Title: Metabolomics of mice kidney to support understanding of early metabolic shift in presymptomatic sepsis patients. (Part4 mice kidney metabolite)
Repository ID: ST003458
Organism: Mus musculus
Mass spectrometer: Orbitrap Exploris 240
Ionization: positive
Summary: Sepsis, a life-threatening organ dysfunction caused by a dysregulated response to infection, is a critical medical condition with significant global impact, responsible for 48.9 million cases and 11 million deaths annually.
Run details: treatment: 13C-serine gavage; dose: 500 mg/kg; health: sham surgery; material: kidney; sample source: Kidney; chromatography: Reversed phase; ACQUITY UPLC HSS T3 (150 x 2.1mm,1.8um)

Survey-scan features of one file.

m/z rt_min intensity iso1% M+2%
332.218 6.99 3.0e5 - -
763.921 6.99 2.9e5 - -
780.029 6.99 2.8e5 - -
650.192 6.99 2.8e5 - -
584.356 6.99 2.7e5 - -
132.102 6.99 1.6e5 - -
763.479 7.01 1.4e6 - -
763.326 7.01 1.3e6 - -
763.249 7.01 1.2e6 - -
826.769 7.01 1.1e6 98 -
763.557 7.01 1.1e6 - -
763.172 7.01 1.1e6 15 -
320.207 7.01 1.0e6 - -
366.237 7.01 1.0e6 - -
763.634 7.01 8.6e5 - -
902.019 7.01 8.2e5 - -
902.110 7.01 7.6e5 - -
708.804 7.01 7.1e5 - -
708.873 7.01 7.1e5 - -
826.688 7.01 7.1e5 189 -
901.839 7.01 6.4e5 - -
827.184 7.01 6.3e5 - -
708.945 7.01 6.1e5 - -
902.202 7.01 6.0e5 - -
618.349 7.01 5.6e5 - -
709.018 7.01 5.1e5 - -
826.605 7.01 5.1e5 - -
763.093 7.01 5.0e5 - -
763.713 7.01 4.6e5 - -
610.939 7.01 4.1e5 - -
324.190 7.01 3.9e5 - -
302.207 7.01 3.5e5 - -
174.112 7.01 3.1e5 - -
606.369 7.01 2.7e5 61 -
780.428 7.01 2.3e5 - -
575.824 7.01 1.9e5 - -
760.823 7.02 9.3e5 - -
113.060 7.02 8.3e5 - -
423.275 7.02 8.2e5 - -
760.623 7.02 7.8e5 - -
761.024 7.02 6.5e5 - -
299.110 7.02 6.2e5 - -
761.226 7.02 5.9e5 - -
352.166 7.02 5.5e5 - -
197.078 7.02 3.8e5 - -
844.965 7.02 3.6e5 57 -
826.517 7.02 3.6e5 - -
845.133 7.02 3.3e5 - -
727.748 7.02 3.0e5 120 -
789.428 7.02 2.9e5 - -
634.353 7.02 1.7e5 - -
783.435 7.03 1.2e6 153 -
585.373 7.03 1.1e6 - -
626.949 7.03 9.7e5 - -
627.551 7.03 7.9e5 - -
390.740 7.03 6.9e5 - -
227.212 7.03 6.7e5 - -
627.751 7.03 6.0e5 - -
522.792 7.03 4.4e5 - -
522.959 7.03 4.3e5 - -
772.385 7.03 3.8e5 86 -
762.408 7.03 3.5e5 - -
317.125 7.03 3.5e5 - -
429.211 7.03 3.0e5 - -
754.157 7.03 3.0e5 - -
625.607 7.03 2.6e5 - -
801.407 7.03 2.4e5 - -
546.315 7.03 2.2e5 - -
789.179 7.03 2.1e5 - -
628.383 7.03 2.1e5 - -
744.400 7.03 1.9e5 - -
625.896 7.04 1.3e6 70 -
630.354 7.04 9.4e5 - -
778.432 7.04 8.7e5 149 -
662.823 7.04 7.1e5 87 -
630.555 7.04 5.5e5 - -
131.049 7.04 4.8e5 - -
779.435 7.04 4.6e5 - -
364.222 7.04 4.2e5 - -
736.864 7.04 3.1e5 - -
635.841 7.04 3.0e5 - -
753.405 7.04 2.4e5 - -
386.205 7.04 2.3e5 - -
792.686 7.04 2.0e5 - -
801.604 7.04 2.0e5 - -
650.396 7.04 1.9e5 - -
787.189 7.05 1.6e6 77 -
629.953 7.05 1.5e6 - -
630.153 7.05 1.3e6 - -
299.140 7.05 9.6e5 - -
187.090 7.05 9.5e5 - -
786.939 7.05 9.4e5 153 -
445.288 7.05 8.4e5 - -
111.117 7.05 6.8e5 - -
629.752 7.05 6.4e5 45 -
69.070 7.05 5.2e5 - -
763.070 7.05 4.7e5 - -
525.128 7.05 4.1e5 - -
967.518 7.05 3.4e5 - -
525.295 7.05 3.0e5 - -
441.308 7.05 2.7e5 - -
774.779 7.05 2.5e5 - -
774.615 7.05 1.6e5 - -
741.413 7.06 5.7e5 - -
342.238 7.06 5.7e5 - -
665.694 7.06 3.4e5 54 -
967.267 7.06 3.1e5 - -
213.110 7.06 3.0e5 - -
141.091 7.06 2.1e5 - -
158.117 7.06 1.9e5 - -
378.239 7.06 1.8e5 - -
123.080 7.06 1.7e5 - -
467.302 7.07 7.8e5 - -
486.272 7.07 1.9e5 - -
819.655 7.08 1.6e6 - -
819.455 7.08 1.6e6 34 -
721.568 7.08 1.5e6 - -
865.078 7.08 1.5e6 14 -
819.857 7.08 1.3e6 - -
683.048 7.08 1.3e6 98 -
720.898 7.08 1.2e6 40 -
820.057 7.08 9.1e5 - -
682.881 7.08 8.5e5 175 -
376.225 7.08 8.0e5 - -
689.375 7.08 7.4e5 106 -
865.879 7.08 7.2e5 - -
819.255 7.08 7.2e5 - -
864.877 7.08 6.6e5 - -
325.222 7.08 4.8e5 - -
723.401 7.08 4.4e5 - -
782.108 7.08 3.4e5 - -
782.444 7.08 2.2e5 - -
769.335 7.09 1.6e6 - -
845.967 7.09 1.5e6 - -
769.427 7.09 1.4e6 - -
769.152 7.09 1.3e6 - -
506.830 7.09 1.2e6 - -
846.067 7.09 1.2e6 - -
865.679 7.09 1.1e6 - -
769.518 7.09 1.1e6 38 -
939.852 7.09 9.3e5 - -
489.315 7.09 8.7e5 - -
769.061 7.09 8.7e5 - -
616.388 7.09 7.4e5 84 -
768.970 7.09 6.7e5 - -
705.390 7.09 6.2e5 - -
846.468 7.09 5.8e5 - -
939.962 7.09 5.8e5 - -
705.223 7.09 4.5e5 - -
846.567 7.09 4.3e5 - -
769.792 7.09 4.2e5 - -
757.428 7.09 2.9e5 - -
730.056 7.09 2.6e5 110 -
831.449 7.09 2.2e5 - -
846.267 7.11 1.3e6 - -
845.868 7.11 1.2e6 - -
86.096 7.11 1.2e6 - -
827.433 7.11 1.1e6 103 -
449.276 7.11 9.9e5 - -
771.946 7.11 9.8e5 - -
749.262 7.11 9.2e5 - -
88.021 7.11 7.7e5 - -
845.767 7.11 7.7e5 - -
705.307 7.11 7.2e5 - -
471.258 7.11 5.4e5 - -
834.433 7.11 5.0e5 117 -
765.147 7.11 4.8e5 - -
939.741 7.11 4.7e5 189 -
769.699 7.11 4.7e5 - -
940.185 7.11 4.4e5 - -
297.158 7.11 4.1e5 - -
748.927 7.11 4.0e5 - -
642.370 7.11 3.5e5 - -
227.175 7.11 2.8e5 - -
824.712 7.12 1.2e6 67 -
670.381 7.12 8.3e5 - -
820.214 7.12 7.7e5 - -
511.328 7.12 7.6e5 - -
819.964 7.12 6.6e5 83 -
835.192 7.12 5.3e5 - -
620.343 7.12 5.2e5 - -
285.131 7.12 5.0e5 - -
656.373 7.12 5.0e5 - -
728.087 7.12 4.6e5 - -
670.580 7.12 3.9e5 - -
804.683 7.12 3.8e5 - -
726.434 7.12 3.5e5 - -
811.445 7.12 2.9e5 - -
771.242 7.12 2.3e5 - -
829.438 7.12 2.0e5 - -
146.118 7.13 1.3e6 - -
698.907 7.13 9.4e5 85 -
970.772 7.13 7.6e5 - -
777.020 7.13 7.5e5 - -
770.093 7.13 7.2e5 126 -
639.496 7.13 5.5e5 - -
971.021 7.13 5.4e5 - -
777.220 7.13 5.1e5 - -
544.317 7.13 4.9e5 - -
796.108 7.13 4.3e5 147 -
